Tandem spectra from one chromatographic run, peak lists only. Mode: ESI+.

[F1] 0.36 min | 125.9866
40.969; 100 | 67.933; 16 | 57.194; 9

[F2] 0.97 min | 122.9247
51.022; 100 | 41.085; 13

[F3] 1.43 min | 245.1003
245.099; 100 | 135.044; 36 | 171.023; 11 | 111.043; 7 | 187.019; 6
183.065; 6 | 243.063; 5 | 158.021; 5 | 227.072; 5 | 158.037; 4
203.972; 4 | 143.117; 4 | 234.989; 4 | 182.080; 4 | 155.988; 3
138.053; 3 | 121.029; 2 | 142.086; 2

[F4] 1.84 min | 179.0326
179.033; 100 | 140.070; 14 | 161.026; 9 | 133.063; 5 | 92.091; 4

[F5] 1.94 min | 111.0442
55.017; 100

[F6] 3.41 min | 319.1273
206.044; 100 | 188.031; 54 | 219.995; 41 | 319.129; 38 | 95.059; 38
112.076; 32 | 119.049; 25 | 237.076; 24 | 43.053; 24 | 154.052; 23
227.881; 22 | 259.060; 22 | 107.048; 19 | 283.068; 16 | 189.035; 14
156.001; 13 | 202.966; 10 | 136.073; 8

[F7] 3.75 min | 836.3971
836.395; 100 | 818.387; 13 | 676.286; 12 | 475.195; 2 | 569.125; 2
818.829; 2 | 382.193; 1 | 497.210; 1 | 576.512; 1 | 595.250; 1
741.143; 1 | 434.157; 1 | 819.215; 1 | 677.327; 1 | 81.032; 1
392.148; 1 | 470.183; 1 | 831.277; 1

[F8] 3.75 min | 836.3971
676.285; 100 | 836.395; 69 | 818.384; 68 | 428.130; 5 | 508.260; 5
247.056; 4 | 70.066; 4 | 677.287; 3 | 819.375; 3 | 818.226; 3
676.667; 2 | 282.179; 2 | 818.275; 2 | 208.118; 2 | 443.177; 2
612.149; 2 | 776.297; 2 | 229.157; 2

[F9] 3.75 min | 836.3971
676.287; 100 | 282.180; 34 | 818.389; 10 | 194.081; 9 | 716.312; 8
452.171; 8 | 370.129; 7 | 270.113; 7 | 208.097; 5 | 754.365; 5
434.157; 5 | 377.095; 5 | 658.279; 5 | 469.195; 5 | 363.120; 5
265.151; 4 | 689.925; 4 | 483.220; 4

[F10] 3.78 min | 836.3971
676.287; 100 | 836.395; 69 | 818.385; 46 | 677.286; 8 | 800.380; 5
716.320; 5 | 676.223; 4 | 658.273; 4 | 442.193; 3 | 452.163; 3
734.318; 3 | 819.393; 3 | 434.157; 3 | 678.311; 2 | 396.141; 2

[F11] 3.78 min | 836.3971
676.285; 100 | 194.081; 22 | 282.180; 21 | 452.169; 19 | 716.319; 13
818.384; 10 | 72.079; 7 | 658.273; 6 | 377.098; 5 | 836.395; 5
109.027; 5 | 677.294; 5 | 395.116; 5 | 465.205; 4 | 470.175; 4
265.155; 4 | 483.208; 4 | 580.302; 4

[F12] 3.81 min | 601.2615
408.188; 100 | 436.183; 23 | 582.836; 8 | 340.125; 8 | 172.074; 7
601.259; 6 | 166.087; 6 | 307.125; 4 | 320.088; 3 | 297.156; 3
583.269; 3 | 436.025; 2 | 425.072; 2 | 166.850; 2

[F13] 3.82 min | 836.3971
836.396; 100 | 676.285; 18 | 818.386; 12 | 172.145; 2 | 194.080; 2
674.822; 1 | 831.364; 1 | 377.102; 1 | 813.327; 1 | 676.645; 1
820.441; 1 | 658.267; 1 | 832.134; 1 | 782.355; 1 | 819.391; 1
763.781; 1

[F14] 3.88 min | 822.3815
822.379; 100 | 676.287; 57 | 804.369; 41 | 662.269; 12 | 418.197; 9
677.286; 5 | 248.144; 4 | 417.181; 4 | 422.265; 3 | 440.178; 3
702.287; 3 | 804.630; 3 | 716.317; 3 | 740.353; 2 | 679.678; 2
322.144; 2 | 804.973; 2 | 768.325; 2

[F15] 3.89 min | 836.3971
836.397; 100 | 676.287; 15 | 818.384; 12 | 658.276; 4 | 459.083; 3
538.179; 2 | 819.390; 2 | 553.348; 2 | 316.081; 2 | 747.979; 2
485.143; 1 | 428.122; 1 | 819.342; 1 | 367.209; 1 | 832.193; 1
95.063; 1 | 504.153; 1 | 585.212; 1

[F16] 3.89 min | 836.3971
836.396; 100 | 676.286; 96 | 818.384; 79 | 658.279; 11 | 194.080; 11
447.098; 8 | 225.053; 6 | 125.023; 5 | 677.294; 5 | 446.149; 5
716.317; 5 | 818.810; 4 | 414.192; 3 | 800.372; 3 | 690.315; 3
676.456; 3 | 677.607; 3 | 508.352; 3

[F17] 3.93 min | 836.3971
836.397; 100 | 676.285; 66 | 818.386; 47 | 716.310; 17 | 819.388; 16
690.296; 13 | 194.080; 12 | 677.292; 8 | 213.053; 7 | 716.927; 6
407.175; 6 | 390.143; 6 | 452.171; 5 | 558.098; 4 | 676.223; 4
438.155; 4 | 676.834; 4 | 434.160; 3

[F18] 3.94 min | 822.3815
676.285; 100 | 194.080; 42 | 418.199; 32 | 223.107; 31 | 417.190; 28
139.038; 20 | 662.265; 14 | 716.312; 13 | 822.391; 10 | 231.012; 8
546.187; 8 | 523.238; 8 | 522.262; 8 | 662.302; 8 | 173.090; 7
205.087; 7 | 366.135; 7 | 710.146; 7

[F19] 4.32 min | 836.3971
836.395; 100 | 417.189; 60 | 418.195; 29 | 818.386; 26 | 676.283; 16
425.217; 3 | 491.177; 3 | 282.180; 2 | 446.252; 2 | 804.373; 2
185.090; 2 | 810.702; 2 | 137.018; 2 | 424.029; 2 | 332.191; 1
417.872; 1 | 84.080; 1 | 418.699; 1

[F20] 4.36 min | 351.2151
351.214; 100 | 333.205; 29 | 139.038; 11 | 306.098; 8 | 269.813; 6
217.083; 5 | 207.057; 4 | 233.113; 3 | 210.127; 3 | 155.071; 3
154.060; 3 | 311.246; 2 | 209.130; 2 | 205.083; 2 | 177.007; 1
189.093; 1 | 180.075; 1 | 185.067; 1

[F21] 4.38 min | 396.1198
263.082; 100 | 206.084; 33 | 180.080; 12 | 208.074; 12 | 205.076; 10
217.077; 9 | 207.092; 9 | 235.088; 7 | 140.070; 6 | 163.038; 5
134.988; 5 | 234.079; 4 | 135.040; 4 | 280.106; 4 | 138.056; 3
232.063; 3 | 136.076; 2 | 261.929; 2

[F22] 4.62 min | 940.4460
940.447; 100 | 418.196; 47 | 194.080; 38 | 443.202; 11 | 137.023; 10
922.303; 9 | 804.430; 8 | 419.045; 8 | 441.185; 8 | 269.058; 7
418.174; 7 | 567.245; 6 | 717.326; 6 | 747.370; 6 | 551.148; 5
605.190; 4 | 533.962; 4 | 153.071; 3

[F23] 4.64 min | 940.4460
418.197; 100 | 940.445; 77 | 194.080; 26 | 72.080; 7 | 325.121; 7
137.022; 6 | 282.182; 6 | 419.199; 5 | 357.144; 4 | 172.146; 3
716.326; 3 | 286.070; 3 | 417.190; 3 | 433.142; 3 | 418.160; 2
120.080; 2 | 225.280; 2 | 443.168; 2

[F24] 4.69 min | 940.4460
940.443; 100 | 418.197; 34 | 194.081; 21 | 716.325; 6 | 72.080; 4
717.325; 3 | 623.236; 3 | 268.061; 2 | 208.098; 2 | 923.422; 2
137.023; 2 | 265.153; 2 | 417.186; 2 | 804.430; 2 | 385.137; 2
231.028; 2 | 645.255; 2 | 489.127; 2

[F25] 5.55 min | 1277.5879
859.387; 100 | 1277.581; 17 | 441.189; 10 | 860.391; 6 | 791.799; 2

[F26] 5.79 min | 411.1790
184.072; 100 | 334.145; 52 | 101.024; 44 | 136.005; 38 | 166.007; 35
293.105; 25 | 165.078; 17 | 84.046; 10 | 186.225; 6 | 157.112; 4

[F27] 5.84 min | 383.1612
182.080; 100 | 184.076; 40 | 365.151; 37 | 347.142; 7 | 164.067; 6
98.059; 5 | 383.158; 4 | 323.138; 4 | 341.149; 4 | 337.153; 3
125.022; 3 | 355.164; 3 | 166.123; 3 | 351.102; 3 | 140.069; 3
348.143; 3 | 137.023; 2 | 226.122; 2

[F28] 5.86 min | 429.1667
184.076; 100 | 226.122; 39 | 269.128; 29 | 287.139; 9 | 185.085; 3
143.034; 3 | 43.017; 3 | 271.166; 2

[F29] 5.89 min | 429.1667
287.139; 100 | 269.128; 78 | 184.076; 34 | 226.122; 22 | 411.154; 5
186.093; 3 | 347.009; 2 | 397.139; 2 | 365.111; 2

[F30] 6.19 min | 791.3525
389.148; 100 | 425.194; 35 | 791.352; 20 | 390.151; 4

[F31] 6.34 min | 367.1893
160.076; 100 | 184.076; 24 | 226.122; 18 | 158.096; 14 | 148.075; 14
192.066; 10 | 182.081; 9 | 190.086; 8 | 238.122; 7 | 143.073; 7
157.088; 6 | 307.145; 5 | 266.118; 5 | 196.076; 5 | 197.083; 4
210.091; 4 | 162.091; 4 | 198.091; 4

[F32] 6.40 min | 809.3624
389.147; 100 | 407.157; 60 | 425.192; 31 | 390.151; 5

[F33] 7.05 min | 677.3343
198.128; 100 | 339.170; 70 | 283.108; 17 | 271.109; 4 | 199.132; 2

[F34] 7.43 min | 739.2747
739.273; 100 | 387.131; 15 | 388.138; 10 | 389.146; 10 | 373.116; 8
375.132; 5 | 374.121; 4 | 369.178; 1

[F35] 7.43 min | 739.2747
387.130; 100 | 388.139; 90 | 374.122; 70 | 373.114; 69 | 389.146; 39
375.131; 24 | 739.274; 17 | 148.012; 3 | 367.161; 2 | 204.060; 2

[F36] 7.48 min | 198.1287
198.129; 100 | 183.103; 70 | 168.080; 33 | 156.080; 19 | 169.088; 17
130.066; 16 | 91.053; 15 | 43.053; 13 | 154.064; 11 | 144.081; 11
122.942; 10 | 170.095; 9 | 158.097; 7 | 84.079; 6 | 141.072; 5
183.069; 4 | 157.819; 4 | 181.101; 4

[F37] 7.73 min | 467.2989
186.222; 100 | 236.110; 36 | 59.049; 31 | 98.975; 25 | 365.139; 11
276.806; 9 | 269.104; 3 | 403.374; 2

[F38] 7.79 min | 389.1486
389.150; 100 | 168.081; 98 | 131.083; 88 | 351.219; 78 | 371.185; 59
337.197; 48 | 295.197; 47 | 237.028; 46 | 227.125; 36 | 80.064; 33
214.018; 31 | 97.079; 27 | 133.981; 15

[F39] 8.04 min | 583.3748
583.374; 100 | 303.134; 33 | 285.124; 19 | 565.364; 8 | 428.340; 8
454.355; 2 | 455.364; 2 | 566.364; 2 | 304.138; 2 | 245.201; 2
161.106; 2 | 231.184; 1 | 175.124; 1 | 239.119; 1 | 155.035; 1
426.322; 1 | 440.333; 1 | 243.189; 1

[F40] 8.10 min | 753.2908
753.289; 100 | 387.131; 25 | 388.140; 12 | 389.147; 9

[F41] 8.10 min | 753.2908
387.132; 100 | 388.139; 76 | 389.147; 45 | 753.289; 15

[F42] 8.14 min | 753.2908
387.132; 100 | 388.140; 71 | 389.147; 38 | 753.290; 20

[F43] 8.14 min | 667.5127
667.510; 100 | 355.246; 63 | 397.291; 5 | 199.088; 4 | 249.217; 3
275.233; 3 | 555.268; 2 | 335.254; 2 | 57.033; 2 | 379.284; 2
369.263; 2 | 535.384; 2 | 439.328; 2 | 293.243; 2 | 186.220; 2
663.317; 2 | 337.235; 2 | 580.760; 1

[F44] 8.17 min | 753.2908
753.289; 100 | 387.132; 33 | 389.148; 11 | 388.139; 9 | 475.240; 1

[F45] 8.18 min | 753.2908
388.139; 100 | 387.131; 33 | 389.146; 16 | 204.063; 15 | 190.047; 8
753.288; 6 | 205.072; 2

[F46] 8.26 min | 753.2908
387.132; 100 | 388.140; 77 | 753.289; 60 | 389.148; 41 | 367.161; 6
204.063; 3 | 524.150; 3

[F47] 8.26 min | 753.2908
388.140; 100 | 753.287; 37 | 387.131; 26 | 389.146; 17 | 204.063; 12
196.112; 3 | 206.055; 3 | 205.073; 3 | 302.075; 2 | 516.150; 2
190.047; 2 | 373.112; 2

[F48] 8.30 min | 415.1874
184.076; 100 | 182.080; 32 | 140.070; 18 | 70.064; 15 | 226.122; 11
125.022; 9 | 196.077; 5 | 319.143; 5 | 197.084; 5 | 121.065; 5
167.073; 5 | 196.111; 5 | 259.100; 4 | 134.058; 4 | 185.119; 4
198.091; 4 | 98.059; 4 | 97.028; 3

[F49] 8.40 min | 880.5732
369.205; 100 | 880.571; 96 | 311.164; 81 | 379.336; 30 | 512.373; 26
312.168; 10 | 369.143; 9 | 351.194; 6 | 283.132; 5 | 380.194; 4
512.256; 4 | 368.196; 4 | 311.075; 3 | 157.099; 3 | 369.356; 3
311.978; 3 | 271.239; 2 | 350.889; 2

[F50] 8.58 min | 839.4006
431.195; 100 | 389.146; 14 | 388.140; 14 | 432.197; 2

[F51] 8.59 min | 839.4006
388.140; 100 | 389.147; 55 | 431.194; 12 | 204.063; 3

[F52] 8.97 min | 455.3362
60.044; 100 | 242.120; 52 | 152.007; 41 | 245.049; 37 | 97.010; 25
186.220; 20 | 204.065; 20 | 349.156; 13 | 215.157; 6 | 60.072; 2

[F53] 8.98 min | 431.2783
431.276; 100 | 151.037; 37 | 389.147; 13 | 388.140; 13 | 390.150; 7
205.072; 1 | 190.046; 1 | 413.313; 1 | 303.231; 1 | 428.816; 1

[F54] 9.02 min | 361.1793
361.180; 100 | 279.220; 68 | 254.092; 50 | 150.028; 36 | 255.100; 24
255.121; 14 | 167.086; 12 | 315.117; 9 | 254.124; 7 | 207.933; 5

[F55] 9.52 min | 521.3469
381.298; 100 | 163.037; 83 | 81.070; 47 | 382.302; 37 | 388.133; 19
241.094; 5 | 147.063; 4 | 43.950; 3

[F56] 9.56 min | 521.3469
381.297; 100 | 163.037; 93 | 234.947; 30 | 164.040; 12 | 107.047; 12
125.000; 8 | 224.047; 7 | 164.071; 3 | 382.212; 2

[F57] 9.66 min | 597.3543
427.331; 100 | 161.107; 32 | 231.186; 13 | 69.069; 5 | 81.069; 4
428.336; 4 | 356.244; 3

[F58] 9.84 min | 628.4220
60.044; 100 | 270.278; 19 | 102.090; 18 | 298.310; 7 | 43.017; 3

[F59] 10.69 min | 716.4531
102.091; 100 | 60.044; 62 | 716.449; 13 | 575.502; 12 | 101.071; 9

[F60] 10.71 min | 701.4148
388.140; 100 | 701.413; 46 | 204.063; 16 | 387.132; 8 | 389.145; 7
46.028; 4 | 205.069; 4 | 190.049; 4 | 60.044; 3 | 655.295; 2

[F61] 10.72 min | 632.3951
615.368; 100 | 133.101; 29 | 467.279; 20 | 147.080; 13 | 319.188; 7
616.376; 7 | 363.178; 5 | 211.145; 4 | 265.197; 3 | 597.359; 3
123.079; 3 | 165.092; 3 | 303.192; 2 | 285.177; 2 | 317.724; 2
481.253; 2

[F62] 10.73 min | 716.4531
102.091; 100 | 60.044; 53 | 575.504; 21 | 716.450; 16

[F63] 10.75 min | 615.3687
615.368; 100 | 133.100; 68 | 467.281; 17 | 153.089; 12 | 319.187; 11
363.178; 11 | 213.128; 10 | 147.079; 10 | 105.069; 8 | 481.257; 8
169.084; 7 | 137.095; 7 | 301.175; 7 | 155.066; 7 | 303.193; 6
109.101; 5 | 514.354; 5 | 300.170; 4

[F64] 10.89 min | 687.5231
60.044; 100 | 102.090; 76 | 546.274; 14 | 182.079; 6 | 586.438; 4
651.549; 3 | 645.301; 3 | 101.071; 3 | 656.126; 3 | 478.212; 2

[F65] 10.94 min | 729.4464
729.443; 100 | 388.139; 18 | 363.133; 3 | 389.148; 3 | 387.132; 2
207.033; 2 | 692.650; 2 | 391.195; 1 | 725.866; 1 | 204.064; 1
726.018; 1 | 252.135; 1 | 381.145; 1

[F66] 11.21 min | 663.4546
495.264; 100 | 439.203; 55 | 57.069; 18 | 383.140; 12 | 551.325; 7
440.205; 4 | 496.268; 4 | 327.076; 3 | 251.045; 3 | 495.653; 2

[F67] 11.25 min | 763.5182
101.070; 100 | 102.090; 24 | 59.060; 13 | 60.044; 11

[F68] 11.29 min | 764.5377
60.044; 100 | 102.090; 64 | 101.070; 51

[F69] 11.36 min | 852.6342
102.090; 100 | 852.633; 82 | 60.044; 50 | 101.070; 24

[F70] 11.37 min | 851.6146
101.070; 100 | 59.060; 13 | 102.091; 13 | 60.044; 11

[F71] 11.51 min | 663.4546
495.265; 100 | 439.203; 78 | 551.327; 73 | 57.069; 28 | 327.081; 17
383.139; 16 | 251.048; 10 | 496.373; 9 | 439.473; 7 | 57.014; 5
496.476; 4 | 493.046; 4 | 496.084; 4 | 496.053; 3 | 496.268; 2
439.806; 2 | 440.951; 2

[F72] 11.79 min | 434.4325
186.221; 100 | 130.157; 26 | 57.070; 11 | 186.201; 3

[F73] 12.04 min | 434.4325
186.221; 100 | 57.069; 15 | 130.159; 12 | 74.097; 5

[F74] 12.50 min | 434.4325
186.221; 100 | 57.069; 15 | 130.160; 12 | 186.130; 5

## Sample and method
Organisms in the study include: Aspergillus parvulus, Aspergillus christenseniae, Talaromyces islandicus, Penicillium cf. griseofulvum
Acquired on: 6545 Q-TOF LC/MS
Dataset: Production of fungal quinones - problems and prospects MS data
